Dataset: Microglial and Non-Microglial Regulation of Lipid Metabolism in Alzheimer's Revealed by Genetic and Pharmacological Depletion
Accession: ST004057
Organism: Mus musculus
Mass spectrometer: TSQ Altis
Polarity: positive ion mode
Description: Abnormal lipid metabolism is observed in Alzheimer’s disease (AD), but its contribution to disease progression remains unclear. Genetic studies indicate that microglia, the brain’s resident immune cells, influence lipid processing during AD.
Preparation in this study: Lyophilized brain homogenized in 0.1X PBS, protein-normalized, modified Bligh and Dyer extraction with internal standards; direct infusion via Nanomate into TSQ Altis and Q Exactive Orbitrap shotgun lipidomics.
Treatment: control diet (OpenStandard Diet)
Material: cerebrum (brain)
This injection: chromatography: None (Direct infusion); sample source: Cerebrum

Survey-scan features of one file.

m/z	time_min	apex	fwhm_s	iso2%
913.4	0.05	4.4e5	8	-
917.6	0.07	5.2e5	7	-
752.3	0.08	4.6e5	11	-
640.2	0.08	3.6e5	5	-
853.2	0.08	2.8e5	13	-
568.2	0.10	2.6e5	7	-
862.6	0.12	5.0e5	8	-
654.4	0.12	3.6e5	8	-
877.8	0.13	3.8e5	27	-
744.8	0.13	2.7e5	20	-
780.9	0.17	7.4e5	9	-
772.5	0.17	4.7e5	40	-
820.9	0.17	4.4e5	9	-
827.3	0.17	2.6e5	9	-
998.0	0.18	3.6e5	38	-
732.9	0.18	2.6e5	26	-
750.2	0.20	3.4e5	7	-
633.0	0.22	3.2e5	9	-
711.2	0.22	3.1e5	6	-
888.6	0.22	2.6e5	8	-
970.7	0.22	2.5e5	18	-
913.6	0.25	3.8e5	5	-
746.2	0.25	3.6e5	18	-
515.2	0.27	7.6e5	4	-
832.1	0.27	2.8e5	21	-
683.8	0.27	2.7e5	4	-
704.2	0.28	3.1e5	32	-
617.4	0.28	2.8e5	5	-
674.5	0.30	3.5e5	9	-
850.9	0.30	2.8e5	12	-
923.9	0.30	2.7e5	16	-
619.4	0.32	3.1e5	6	-
677.2	0.32	3.0e5	17	-
649.8	0.32	2.6e5	19	-
850.1	0.32	2.5e5	9	-
803.2	0.33	4.3e5	6	-
532.1	0.33	4.2e5	4	-
888.1	0.35	2.6e5	8	-
645.6	0.37	1.1e6	7	-
844.3	0.37	5.0e5	5	-
646.0	0.37	4.9e5	6	-
963.5	0.37	3.0e5	21	-
848.1	0.38	3.6e5	17	-
913.2	0.38	2.7e5	11	-
870.7	0.42	3.9e5	28	-
732.0	0.42	3.1e5	9	-
707.6	0.42	2.7e5	50	-
896.6	0.42	2.6e5	36	-
563.3	0.43	3.3e5	7	-
564.1	0.43	2.9e5	14	-
749.9	0.43	2.6e5	17	-
880.2	0.43	2.5e5	19	-
929.8	0.45	4.1e5	11	-
854.1	0.45	3.2e5	5	-
829.4	0.47	4.0e5	7	-
909.7	0.47	2.8e5	20	-
836.2	0.47	2.8e5	8	-
853.0	0.47	2.7e5	22	-
639.0	0.47	2.6e5	14	-
547.4	0.48	1.2e6	4	-
669.2	0.52	5.5e5	6	-
692.2	0.52	4.6e5	12	-
776.6	0.53	7.0e5	28	-
711.0	0.53	3.4e5	35	-
565.1	0.53	3.2e5	3	-
733.5	0.53	2.7e5	24	-
667.0	0.55	6.5e5	4	-
778.7	0.55	6.0e5	31	-
674.7	0.55	3.0e5	6	-
631.5	0.57	7.3e5	7	-
760.7	0.58	8.0e5	11	-
629.6	0.60	6.5e5	4	-
899.6	0.62	6.7e5	7	-
749.6	0.62	2.8e5	32	-
646.7	0.62	2.7e5	6	-
856.6	0.62	2.6e5	18	-
712.1	0.62	2.5e5	32	-
589.3	0.63	2.9e5	23	-
850.4	0.63	2.7e5	9	-
718.9	0.63	2.7e5	6	-
721.5	0.65	6.6e5	7	-
913.9	0.67	3.8e5	13	-
996.8	0.67	3.0e5	42	-
823.6	0.67	2.9e5	38	-
996.1	0.67	2.7e5	29	-
912.0	0.67	2.6e5	20	-
750.0	0.68	2.8e5	15	-
829.0	0.68	2.7e5	29	-
876.7	0.68	2.6e5	24	-
587.4	0.70	4.6e5	5	-
749.2	0.70	3.4e5	7	-
734.2	0.72	4.4e5	9	-
558.1	0.73	2.9e5	6	-
704.5	0.75	7.2e5	5	-
703.2	0.75	3.2e5	18	-
938.9	0.75	2.9e5	28	-
731.2	0.75	2.6e5	13	-
779.9	0.77	4.1e5	10	-
601.0	0.77	4.1e5	7	-
684.4	0.77	2.9e5	21	-
982.3	0.77	2.8e5	45	-
833.1	0.77	2.5e5	14	-
855.0	0.78	3.1e5	17	-
950.1	0.78	2.6e5	31	-
899.3	0.78	2.6e5	10	-
810.3	0.80	4.7e5	17	-
746.9	0.80	3.9e5	20	-
897.0	0.80	3.6e5	13	-
913.5	0.80	2.9e5	16	-
903.3	0.80	2.6e5	15	-
723.6	0.82	6.0e5	22	-
779.1	0.82	4.4e5	11	-
786.3	0.82	3.6e5	7	-
627.6	0.82	3.5e5	7	-
884.6	0.82	2.5e5	25	-
669.0	0.83	4.6e5	7	-
772.6	0.83	3.9e5	20	-
668.0	0.83	3.2e5	6	-
975.9	0.85	6.0e5	6	-
832.5	0.85	4.1e5	24	-
710.6	0.85	3.9e5	20	-
848.2	0.87	3.7e5	5	-
625.6	0.87	3.0e5	3	-
853.5	0.87	2.8e5	17	-
824.2	0.87	2.7e5	16	-
653.4	0.87	2.6e5	24	-
883.6	0.89	2.8e5	37	-
536.4	0.89	2.5e5	26	-
939.9	0.90	4.3e5	6	-
715.5	0.90	4.2e5	9	-
714.6	0.90	4.1e5	6	-
854.2	0.90	2.6e5	11	-
743.6	0.92	3.1e5	51	-
752.6	0.94	6.0e5	16	-
749.3	0.94	4.5e5	7	-
730.8	0.94	3.6e5	12	-
751.8	0.94	3.1e5	14	-
733.6	0.95	4.7e5	6	-
732.8	0.95	3.9e5	10	-
746.3	0.95	3.8e5	24	-
822.7	0.95	3.0e5	6	-
897.9	0.95	2.7e5	15	-
828.0	0.95	2.6e5	11	-
709.9	0.95	2.5e5	17	-
703.5	0.97	3.3e5	6	-
773.6	0.99	3.8e5	7	-
748.3	0.99	3.3e5	4	-
580.1	0.99	3.2e5	3	-
579.3	0.99	2.7e5	17	-
856.6	5.26	2.2e6	258	-
823.5	5.26	2.0e6	257	-
837.6	5.26	1.8e6	258	-
824.5	5.26	1.8e6	258	-
853.6	5.26	1.7e6	258	-
874.5	5.26	1.7e6	258	-
876.6	5.26	1.7e6	258	-
833.6	5.26	1.6e6	258	-
838.6	5.26	1.6e6	258	-
895.4	5.26	1.6e6	258	-
896.4	5.26	1.5e6	259	-
905.6	5.26	1.5e6	257	-
881.7	5.26	1.4e6	257	-
810.6	5.26	1.4e6	260	-
844.6	5.26	1.4e6	258	-
843.6	5.26	1.4e6	258	-
848.6	5.26	1.4e6	356	-
878.7	5.26	1.4e6	259	-
842.6	5.26	1.3e6	258	-
892.5	5.26	1.2e6	258	-
871.5	5.26	1.2e6	258	-
893.6	5.26	1.2e6	258	-
849.6	5.26	1.2e6	260	-
918.7	5.26	1.2e6	258	-
822.4	5.26	1.2e6	258	-
891.5	5.26	1.1e6	259	-
836.6	5.26	1.1e6	260	-
889.6	5.26	1.1e6	257	-
864.5	5.26	1.0e6	258	-
809.6	5.26	1.0e6	259	-
859.6	5.26	1.0e6	258	-
909.5	5.26	1.0e6	258	-
862.6	5.26	1.0e6	258	-
873.5	5.26	1.0e6	260	-
847.6	5.26	9.7e5	274	-
898.5	5.26	9.7e5	258	-
851.6	5.26	9.7e5	260	-
865.4	5.26	9.3e5	258	-
970.3	5.26	9.2e5	260	-
927.5	5.26	9.2e5	258	-
797.6	5.26	8.9e5	298	-
852.6	5.26	8.8e5	259	-
880.8	5.26	8.7e5	258	-
969.3	5.26	8.7e5	258	-
887.6	5.26	8.6e5	258	-
885.5	5.26	8.6e5	258	-
867.5	5.26	8.5e5	261	-
861.6	5.26	8.3e5	262	-
923.6	5.26	8.3e5	259	-
921.6	5.26	8.2e5	258	-
831.5	5.26	8.0e5	261	-
